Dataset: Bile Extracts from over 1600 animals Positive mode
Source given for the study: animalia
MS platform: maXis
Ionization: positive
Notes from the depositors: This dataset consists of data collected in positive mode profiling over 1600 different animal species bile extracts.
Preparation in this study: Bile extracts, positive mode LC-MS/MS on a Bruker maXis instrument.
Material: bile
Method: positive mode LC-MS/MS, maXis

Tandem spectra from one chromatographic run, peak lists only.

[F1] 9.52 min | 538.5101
1. 134.9906 | 107
2. 158.9563 | 93
3. 200.9518 | 238
4. 224.2243 | 76
5. 236.1931 | 47
6. 236.2380 | 229
7. 237.2323 | 103
8. 252.2719 | 138
9. 253.2385 | 58
10. 253.2708 | 77
11. 254.2434 | 104
12. 256.2628 | 162
13. 264.2662 | 999
14. 265.2407 | 84
15. 265.2689 | 234
16. 282.2805 | 236
17. 284.2913 | 71
18. 311.2896 | 108

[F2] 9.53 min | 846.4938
1. 158.9580 | 40
2. 176.0665 | 38
3. 184.0691 | 131
4. 200.9501 | 59
5. 216.9253 | 69
6. 226.9425 | 87
7. 542.2437 | 999
8. 543.2533 | 461
9. 544.2301 | 99
10. 577.2651 | 46
11. 663.5137 | 42
12. 665.4584 | 39
13. 665.5173 | 64
14. 666.4626 | 40
15. 717.4437 | 74
16. 789.4993 | 67
17. 790.5068 | 38
18. 846.4962 | 784

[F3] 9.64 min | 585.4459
1. 135.0026 | 61
2. 154.1232 | 41
3. 158.9616 | 121
4. 175.0267 | 39
5. 175.9573 | 42
6. 200.9500 | 41
7. 216.9223 | 48
8. 226.9471 | 96
9. 228.9546 | 51
10. 244.9448 | 42
11. 244.9783 | 42
12. 264.2741 | 46
13. 529.3411 | 45
14. 529.3915 | 118
15. 530.4195 | 53
16. 535.4775 | 44
17. 546.5232 | 48
18. 585.4419 | 999

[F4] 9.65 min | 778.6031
1. 134.9893 | 52
2. 146.9782 | 117
3. 158.9593 | 238
4. 184.0694 | 999
5. 185.0723 | 166
6. 200.9475 | 234
7. 216.9136 | 69
8. 226.9206 | 72
9. 226.9493 | 144
10. 264.2480 | 61
11. 336.9286 | 76
12. 359.0372 | 55
13. 571.4513 | 68
14. 574.5170 | 74
15. 717.4224 | 64
16. 718.4394 | 60
17. 776.5090 | 58
18. 778.6115 | 350

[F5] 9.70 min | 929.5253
1. 158.9610 | 262
2. 226.9487 | 783
3. 336.9163 | 225
4. 352.8829 | 307
5. 355.0476 | 197
6. 356.0679 | 409
7. 357.0717 | 240
8. 666.4158 | 186
9. 666.4857 | 300
10. 667.4798 | 205
11. 725.4768 | 360
12. 725.5533 | 999
13. 726.5162 | 220
14. 726.5774 | 286
15. 727.5170 | 212
16. 727.5854 | 201
17. 796.4908 | 208
18. 797.4909 | 189

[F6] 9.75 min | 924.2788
1. 223.0609 | 212
2. 224.0622 | 145
3. 226.9477 | 255
4. 239.0930 | 190
5. 285.0107 | 316
6. 299.0605 | 399
7. 300.0667 | 129
8. 355.0691 | 999
9. 356.0362 | 161
10. 356.0729 | 421
11. 357.0634 | 182
12. 359.0292 | 336
13. 360.0310 | 153
14. 371.1038 | 315
15. 372.0834 | 161
16. 372.1075 | 166
17. 373.0788 | 146
18. 429.0892 | 205

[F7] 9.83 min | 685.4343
1. 685.1740 | 9
2. 685.4348 | 999

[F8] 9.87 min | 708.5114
1. 184.0724 | 843
2. 185.0797 | 170
3. 200.9494 | 245
4. 226.9515 | 129
5. 439.1653 | 129
6. 439.2106 | 210
7. 495.1506 | 94
8. 495.2009 | 180
9. 495.2644 | 999
10. 496.2651 | 383
11. 551.3253 | 935
12. 552.3214 | 328
13. 553.2791 | 88
14. 607.3875 | 846
15. 608.3932 | 263
16. 663.3820 | 88
17. 663.4628 | 358
18. 664.4449 | 128

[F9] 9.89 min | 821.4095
1. 118.0580 | 70
2. 135.0002 | 61
3. 146.9775 | 61
4. 158.9588 | 73
5. 184.0734 | 70
6. 216.9246 | 253
7. 226.9535 | 290
8. 243.9399 | 96
9. 502.2498 | 62
10. 542.2141 | 61
11. 588.5405 | 51
12. 685.4330 | 999
13. 686.4483 | 501
14. 687.4471 | 113
15. 703.4591 | 78
16. 818.6573 | 71
17. 819.6058 | 51
18. 819.6464 | 90

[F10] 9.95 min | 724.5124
1. 146.9789 | 28
2. 542.4898 | 51
3. 543.4863 | 13
4. 588.3734 | 11
5. 588.5332 | 328
6. 589.4084 | 14
7. 589.5351 | 155
8. 590.4899 | 24
9. 666.4857 | 49
10. 667.4774 | 15
11. 685.4368 | 999
12. 686.2779 | 17
13. 686.4407 | 325
14. 687.4495 | 61
15. 703.4474 | 13

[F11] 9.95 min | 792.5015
1. 146.9806 | 155
2. 158.9227 | 93
3. 158.9617 | 999
4. 184.0688 | 60
5. 200.9503 | 78
6. 226.9505 | 759
7. 228.9489 | 72
8. 542.4841 | 181
9. 543.4475 | 75
10. 543.4943 | 133
11. 588.5367 | 404
12. 589.5448 | 224
13. 666.4777 | 251
14. 667.4794 | 90
15. 667.5218 | 74
16. 668.4896 | 59
17. 725.5755 | 218
18. 726.5681 | 61

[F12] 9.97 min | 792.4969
1. 146.9800 | 183
2. 158.9629 | 999
3. 184.0680 | 174
4. 216.9260 | 133
5. 218.9259 | 92
6. 226.9510 | 965
7. 244.9799 | 79
8. 542.4862 | 304
9. 588.5429 | 360
10. 589.5205 | 161
11. 590.5408 | 77
12. 666.4445 | 110
13. 666.4958 | 341
14. 667.4373 | 78
15. 667.4869 | 98
16. 725.4960 | 96
17. 725.5462 | 235
18. 726.5310 | 158
